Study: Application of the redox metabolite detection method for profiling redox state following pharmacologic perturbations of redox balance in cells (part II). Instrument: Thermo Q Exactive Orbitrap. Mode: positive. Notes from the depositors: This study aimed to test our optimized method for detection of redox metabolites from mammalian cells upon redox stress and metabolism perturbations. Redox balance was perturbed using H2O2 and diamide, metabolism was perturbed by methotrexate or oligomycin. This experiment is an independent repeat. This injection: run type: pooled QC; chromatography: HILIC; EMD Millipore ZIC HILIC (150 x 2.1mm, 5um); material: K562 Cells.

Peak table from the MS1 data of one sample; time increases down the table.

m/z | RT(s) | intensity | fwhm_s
278.011 | 628 | 7.4e4 | 26
146.159 | 628 | 6.7e4 | 20
190.992 | 628 | 6.2e4 | 11
268.103 | 628 | 4.6e4 | 337
212.084 | 628 | 4.0e4 | 18
260.911 | 630 | 4.6e4 | 26
236.997 | 630 | 4.1e4 | 18
353.120 | 630 | 3.7e4 | 33
115.095 | 630 | 3.2e4 | 18
292.955 | 630 | 3.1e4 | 13
194.154 | 630 | 2.9e4 | 13
550.216 | 630 | 2.9e4 | 11
120.972 | 632 | 1.0e5 | 33
196.979 | 632 | 7.6e4 | 28
136.950 | 632 | 6.3e4 | 31
168.147 | 632 | 6.2e4 | 57
181.031 | 632 | 5.9e4 | 35
155.982 | 632 | 5.6e4 | 37
219.989 | 632 | 4.8e4 | 24
156.987 | 632 | 4.8e4 | 24
253.008 | 632 | 4.4e4 | 18
186.149 | 632 | 3.5e4 | 39
156.138 | 632 | 3.2e4 | 20
84.011 | 632 | 3.1e4 | 35
284.926 | 632 | 2.6e4 | 9
135.080 | 632 | 2.6e4 | 9
121.958 | 632 | 2.6e4 | 11
224.164 | 632 | 2.6e4 | 18
125.038 | 634 | 8.1e4 | 50
96.957 | 634 | 4.4e4 | 31
285.180 | 634 | 3.7e4 | 9
193.158 | 634 | 3.7e4 | 48
280.104 | 634 | 3.5e4 | 28
83.060 | 634 | 2.8e4 | 13
202.921 | 637 | 1.3e5 | 33
122.006 | 637 | 1.0e5 | 33
220.919 | 637 | 9.0e4 | 28
226.936 | 637 | 8.1e4 | 28
146.171 | 637 | 7.5e4 | 22
154.948 | 637 | 6.6e4 | 33
